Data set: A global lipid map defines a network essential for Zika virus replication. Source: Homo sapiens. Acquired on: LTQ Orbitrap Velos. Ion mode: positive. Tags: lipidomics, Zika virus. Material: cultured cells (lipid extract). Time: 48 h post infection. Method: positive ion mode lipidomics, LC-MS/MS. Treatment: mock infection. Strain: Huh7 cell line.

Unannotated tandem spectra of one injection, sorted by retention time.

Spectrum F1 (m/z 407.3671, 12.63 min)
159.1462 34
177.1949 31
187.1606 53
189.1740 26
191.1696 29
201.1730 41
203.1818 24
213.1757 41
215.1896 36
217.2105 35
227.2080 100
229.2299 44
231.2430 25
241.2331 24
255.2348 31
257.2407 58
269.2495 56
283.2547 67
297.2548 39
311.3208 29
337.3346 31
351.3346 26

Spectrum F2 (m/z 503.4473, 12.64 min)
128.9079 8
281.0941 14
291.2104 15
309.0089 15
343.1310 14
415.2634 8
416.0005 10
417.8974 39
419.1214 9
420.8594 33
426.3241 9
440.1491 9
442.9837 34
444.4919 13
445.1564 26
468.2210 10
473.2221 11
483.0558 10
485.3853 63
486.3096 100
494.3768 21
495.3290 13

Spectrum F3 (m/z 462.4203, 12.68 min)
107.1214 7
135.0590 10
164.2088 9
174.1768 7
177.2098 14
178.2261 11
192.2425 11
217.1727 13
218.1717 15
219.1573 7
231.2849 13
245.8008 7
261.2375 9
286.2943 10
287.3458 8
378.0288 7
380.9560 9
405.0401 24
418.9641 8
427.4225 100
444.4456 82
445.3996 58

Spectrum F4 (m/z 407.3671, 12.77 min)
159.0935 42
177.1149 37
187.1125 56
189.1340 24
191.1620 34
201.1402 40
213.1671 40
215.1937 39
217.2316 33
227.1863 100
229.2167 53
231.1749 34
241.2597 30
255.1654 31
257.2157 58
269.2024 45
271.2107 29
283.2203 61
297.3148 45
311.3622 28
337.3268 32
351.3573 28

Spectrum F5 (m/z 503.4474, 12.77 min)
128.9537 100
175.9547 22
291.3078 21
446.1780 21
464.2299 22

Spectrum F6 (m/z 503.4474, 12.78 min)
128.9402 7
343.1964 9
349.2831 10
373.2101 7
378.1152 8
406.3962 6
413.0659 6
415.1012 10
418.0129 8
420.9811 28
437.0973 7
442.8664 8
443.9705 10
444.9682 25
459.2867 8
460.0061 8
467.2769 10
474.2662 7
476.8627 6
485.2689 79
486.3823 100
494.2764 14

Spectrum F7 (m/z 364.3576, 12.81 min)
81.0981 4
83.0968 7
95.1177 4
100.0797 92
149.1903 6
177.1925 3
182.2202 8
191.2225 3
196.1652 12
210.2487 12
238.1877 13
247.2105 36
252.1912 9
265.2035 22
266.3183 7
280.2487 16
282.2461 100
283.1344 4
294.2498 17
308.3610 12
322.3368 5

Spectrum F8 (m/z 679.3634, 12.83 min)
184.1656 12
267.0374 10
331.1354 8
537.3532 8
554.9354 15
573.3513 14
576.7318 9
579.3389 11
585.5286 7
594.4094 24
595.2144 19
597.1736 30
619.2975 24
620.4809 12
621.3391 32
626.5089 10
636.1104 10
641.7704 7
649.2753 10
661.5953 64
662.6014 100
664.9449 10

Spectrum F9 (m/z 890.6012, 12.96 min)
138.1178 9
163.0429 9
232.9275 15
363.2898 13
448.2334 9
487.2215 59
488.2248 20
505.2360 34
506.2321 15
509.2046 100
510.2083 22
527.2130 31
528.2184 26
546.6500 11
598.6945 10
727.2448 10
881.1362 10

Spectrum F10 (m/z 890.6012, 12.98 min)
363.3387 5
407.3856 5
485.2583 4
487.1646 54
488.1812 28
489.1023 7
505.1970 5
507.2424 5
509.2113 100
510.1714 72
511.2455 7
527.3110 3
625.5611 4
772.3561 4
805.3375 5
809.0365 6
816.5068 6
830.1387 6
832.7491 6
845.7968 7
871.5790 4
872.5234 12

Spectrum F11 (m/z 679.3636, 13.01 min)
183.9801 57
185.0659 9
317.2747 6
367.2183 8
406.3806 6
416.8680 6
425.2744 15
560.9869 6
593.8271 13
594.6513 17
597.0118 21
597.8270 6
603.9713 7
618.9949 11
621.2852 24
622.2031 7
623.4866 6
637.2150 6
638.9477 8
645.3221 11
661.4290 35
662.4888 100

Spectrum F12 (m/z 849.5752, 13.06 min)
184.0731 3
219.1745 100
252.0617 9
308.1244 47
336.1918 21
364.1872 20

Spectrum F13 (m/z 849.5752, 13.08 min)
219.1458 28
308.0943 18
364.1139 60
470.1434 30
526.0869 28
576.2720 3
580.3783 9
582.1388 100
632.3917 3
688.3724 10
743.7831 9
744.4272 18
763.5288 4
799.1091 4
800.3073 24
832.5254 7

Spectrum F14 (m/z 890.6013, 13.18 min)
266.0254 17
407.1681 9
485.2703 17
486.2331 22
487.2391 27
488.2306 24
489.2730 17
505.1671 100
507.2044 100
509.2922 32
510.2167 46
511.2468 30
512.2283 27
627.1292 8
651.1372 12
745.5818 11
803.6250 11
805.0840 15
805.8756 10
832.3990 17
872.3043 15
873.4462 63

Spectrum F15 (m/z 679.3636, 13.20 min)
184.1881 11
474.7927 5
484.3262 6
512.3552 8
548.9919 7
561.3469 8
579.4675 6
593.1072 7
594.9100 13
597.2060 33
598.1688 5
605.5189 6
619.4979 31
620.2974 10
621.3447 21
622.5658 6
623.6996 7
635.2820 9
660.8976 17
661.6525 25
662.5648 100
664.6287 6

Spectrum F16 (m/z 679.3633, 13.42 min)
184.1087 40
398.1969 8
422.4289 7
424.3031 7
485.1784 5
517.2153 10
565.1859 5
567.4197 5
594.1149 7
595.2085 11
597.1999 17
598.1345 6
614.7163 7
619.2465 29
620.6738 14
621.4177 17
623.4760 5
635.3405 5
638.2639 5
661.3195 28
662.5347 100
663.4966 5

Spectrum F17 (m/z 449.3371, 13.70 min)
141.1788 20
143.0985 8
167.1528 9
243.2586 16
291.3651 18
308.0653 8
323.0226 10
367.1442 11
378.2061 9
387.2048 8
389.0981 30
389.9803 13
391.0451 30
393.3057 14
404.9093 17
405.7502 14
407.3290 10
413.4507 34
414.4623 8
431.4217 100
432.4240 10
440.0607 12

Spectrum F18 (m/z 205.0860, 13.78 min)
98.1251 27
116.8907 28
121.1016 35
135.1174 39
145.9843 38
149.1327 38
162.1278 69
164.9205 74
178.9603 56
188.8531 27
205.0876 100

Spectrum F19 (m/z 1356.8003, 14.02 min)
422.9167 29
688.5242 23
914.2842 20
951.9969 24
1049.8700 20
1065.7974 19
1100.3230 20
1153.3387 27
1271.6581 64
1274.8477 100
1284.3840 28
1291.3113 51
1293.8893 38
1298.6376 33
1312.3038 20
1314.5306 42
1320.9089 30
1325.3673 27
1326.5624 23
1328.8994 25
1338.3679 94
1339.1444 64

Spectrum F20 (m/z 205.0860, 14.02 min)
104.9810 18
110.9426 21
143.1098 24
148.9714 22
159.1280 18
162.1275 100
164.9207 72
188.1449 27
205.0893 72

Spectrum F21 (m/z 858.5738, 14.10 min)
502.2958 14
511.4417 11
544.7125 12
597.5912 12
640.5128 10
673.5731 100
713.7473 9
738.8400 16
771.3962 33
773.2202 47
774.0264 17
778.5817 25
784.5698 19
798.6075 39
799.6409 26
800.6225 26
801.8344 11
815.5347 11
827.5400 9
839.3488 10
840.6204 17
841.4147 11

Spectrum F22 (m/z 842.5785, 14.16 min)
266.0992 24
361.3174 62
386.0814 25
476.9879 61
485.2130 100
499.1121 91
532.3013 17
657.6368 94
680.2351 47
757.6068 67
760.2762 31
798.1543 56
810.5222 18

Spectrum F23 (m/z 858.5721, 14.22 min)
208.1278 9
219.2201 12
422.1026 21
448.6823 7
455.3075 8
508.2358 7
598.5954 11
604.4125 16
620.2596 15
640.3297 83
673.5235 100
738.5545 15
773.3951 54
778.4880 26
787.2724 7
798.5032 21
799.5266 14
800.5786 16
822.5469 41
828.2361 7
840.4914 24
841.5859 24

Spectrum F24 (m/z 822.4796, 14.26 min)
184.0733 4
330.1060 5
386.1373 2
386.1794 2
548.2728 10
604.3301 8
766.4393 33
822.4879 100

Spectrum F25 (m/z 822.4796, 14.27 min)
386.1554 6
548.3277 8
604.3478 48
763.6004 6
766.4858 100

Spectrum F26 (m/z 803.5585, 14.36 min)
203.0818 6
204.0943 4
219.1165 100
220.1314 73
221.1145 20
716.4825 3
729.3361 4
730.4095 10
784.6082 4
785.8663 19
786.5240 35

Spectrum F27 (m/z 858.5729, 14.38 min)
282.9583 10
283.9128 5
506.1978 8
508.3459 9
576.4215 10
596.1727 8
597.6450 14
598.4934 24
640.3216 8
673.4952 100
696.6006 5
771.3671 18
773.4541 21
776.3097 14
777.2147 8
784.3372 10
798.3926 7
800.0690 8
808.4979 5
822.3227 7
840.2854 11
841.2692 14

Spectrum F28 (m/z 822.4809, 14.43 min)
94.9851 6
100.9924 7
146.9845 9
174.1999 7
184.0735 64
219.1747 14
241.1565 9
257.1501 20
311.7047 6
324.8349 7
370.1756 29
386.1715 30
500.3776 7
548.2709 22
567.7767 7
576.3295 8
588.3413 11
604.3351 79
639.4931 24
667.4763 7
766.4389 100
794.5020 26

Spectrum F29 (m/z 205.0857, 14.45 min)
104.1284 39
130.8375 41
154.8245 40
157.9745 35
162.1284 69
164.9206 100
172.9906 39
181.0924 36
200.1772 37

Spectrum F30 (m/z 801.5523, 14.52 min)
184.0734 96
185.0771 10
219.1745 100
375.7067 3
438.0914 3

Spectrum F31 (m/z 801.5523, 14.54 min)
184.0425 6
203.1921 5
219.1513 100
560.1183 3
715.5536 17
728.3895 10
743.5514 4
782.9612 3
783.8302 10
784.5619 24

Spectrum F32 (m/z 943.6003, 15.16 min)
319.1743 33
478.3017 5
625.6711 77
637.3998 4
638.3854 31
639.2545 100
661.4214 5
673.5574 4
683.4704 6
700.4581 3
701.5986 32
822.5180 5
857.3314 3
883.7253 12
884.6019 4
925.2781 8
926.1672 5
926.7972 3

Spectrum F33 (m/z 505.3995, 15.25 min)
153.1691 24
241.0970 17
263.2779 9
271.3364 8
297.2252 5
348.8265 6
361.7670 7
373.1830 8
427.4138 11
445.7772 9
447.3528 71
448.2325 12
449.3457 15
468.4520 34
473.4355 6
486.4989 13
487.4143 100
488.5094 29

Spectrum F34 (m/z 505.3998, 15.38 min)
174.0886 6
281.2554 12
350.6591 8
378.1791 10
381.4289 9
385.3276 26
407.3862 39
420.9164 6
423.0919 13
440.5111 15
441.5103 5
446.2824 35
484.2333 11
487.4217 100
488.3532 20
489.1730 5
496.7977 49
497.4514 28
505.3979 62

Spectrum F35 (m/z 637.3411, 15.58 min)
281.0600 3
311.0887 5
337.1430 4
353.1305 6
367.1494 11
375.0518 42
385.1743 4
417.1353 4
431.1158 100
581.2403 4

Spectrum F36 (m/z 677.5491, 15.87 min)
184.0735 100
185.0772 28
186.0778 13

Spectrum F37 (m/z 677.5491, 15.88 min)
184.0431 100
185.0495 24
186.0244 10
659.5051 13

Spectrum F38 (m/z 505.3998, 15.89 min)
140.1717 6
240.1168 10
241.1792 11
245.1434 13
253.1481 17
307.1850 8
361.3780 5
369.3064 8
378.3727 7
403.3370 21
406.7510 8
428.1158 8
431.9920 6
443.4236 12
445.1360 13
447.3697 44
448.0563 7
459.0212 6
460.5130 15
487.4819 58
488.3245 94
496.6563 100

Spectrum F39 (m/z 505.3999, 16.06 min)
173.1512 23
249.3082 18
265.1445 20
291.3014 20
329.2031 56
355.4289 27
391.9430 42
408.1149 16
417.1101 25
417.7782 31
438.2198 25
445.9428 21
447.4570 70
449.9681 19
457.3633 33
459.8112 20
463.2330 51
471.4713 37
487.5624 93
488.3987 58
497.0433 79
499.9933 100

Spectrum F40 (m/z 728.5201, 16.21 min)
184.0489 100
544.4528 9
545.4561 12
667.6396 4
668.4716 42
669.4658 83

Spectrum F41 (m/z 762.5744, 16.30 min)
184.0685 5
575.5742 7
576.5387 10
577.5195 55
621.5164 100
703.5867 4
704.5126 71
732.2118 4
733.0665 3

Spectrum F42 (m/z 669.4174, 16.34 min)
354.4187 4
544.4553 8
545.4749 24
549.5717 25
571.5920 100
579.5228 4
611.4343 77
651.7576 6
669.4199 8

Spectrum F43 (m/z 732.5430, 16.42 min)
184.0360 100
185.0250 26
186.0188 10

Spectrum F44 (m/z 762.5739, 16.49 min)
184.0180 4
576.5577 4
577.4535 22
621.4301 100
704.4517 91

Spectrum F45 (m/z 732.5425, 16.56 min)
184.0245 100
185.0227 27
186.0505 11

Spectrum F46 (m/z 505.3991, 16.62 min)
138.0931 14
154.9686 8
199.2455 20
305.1232 12
323.3726 13
339.3475 8
349.2729 15
363.3956 20
377.2587 19
397.3583 12
405.4341 22
418.2922 10
420.0980 9
427.4280 23
445.7888 50
448.3386 16
469.2095 15
478.3004 17
479.0616 10
487.5229 100
488.4386 93
497.0207 44

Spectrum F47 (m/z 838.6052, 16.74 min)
651.5403 7
652.5231 13
653.5112 100
753.5167 8
780.5468 18

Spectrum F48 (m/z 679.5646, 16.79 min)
184.0733 100
185.0770 27
186.0777 13

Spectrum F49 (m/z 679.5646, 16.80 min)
184.0704 100
185.0695 32
186.0728 14
661.6119 6

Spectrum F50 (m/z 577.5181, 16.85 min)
121.0634 2
123.1129 3
135.1382 5
137.0784 4
149.0938 4
151.1181 3
153.1688 1
163.1562 2
165.1604 3
221.2687 2
237.2288 5
239.2798 20
247.2263 9
265.2447 41
267.2376 2
297.2763 1
321.2777 10
503.5842 7
521.5206 2
577.5231 100

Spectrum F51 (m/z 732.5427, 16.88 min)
184.0769 100
185.0716 28
186.0704 10

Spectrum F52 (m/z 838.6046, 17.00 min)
651.6205 10
652.6588 16
653.5874 100
697.6027 3
780.5995 10

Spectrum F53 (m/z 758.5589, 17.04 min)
183.9994 100
185.0064 26
186.0053 10

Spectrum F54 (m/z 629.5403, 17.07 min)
203.1559 4
269.2042 5
270.2136 6
341.3234 72
342.2997 100
343.2928 35

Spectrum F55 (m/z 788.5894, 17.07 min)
603.5309 84
647.4860 18
730.5141 100

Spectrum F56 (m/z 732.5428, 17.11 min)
184.0584 100
185.0710 23
186.0490 10

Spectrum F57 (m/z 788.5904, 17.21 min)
603.5490 100
647.5213 38
730.5532 48

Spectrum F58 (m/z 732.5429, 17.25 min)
184.0746 100
185.0776 28
186.0865 11

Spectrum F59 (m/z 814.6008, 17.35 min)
627.5961 12
628.6473 21
629.5771 100
756.5392 20

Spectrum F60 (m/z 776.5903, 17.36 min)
577.5179 11
591.5367 15
635.5284 6
717.8840 8
718.5706 100
733.5263 4

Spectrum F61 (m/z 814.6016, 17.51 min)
627.5853 12
628.6212 19
629.5596 100
673.5338 8
756.5518 28

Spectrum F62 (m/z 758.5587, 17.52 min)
184.0834 100
185.0895 28
186.0513 11

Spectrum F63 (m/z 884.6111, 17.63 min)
184.0554 9
185.1701 4
258.0405 52
627.5685 100
783.6006 46
797.6402 7
817.7750 3
824.4565 5
826.6086 6
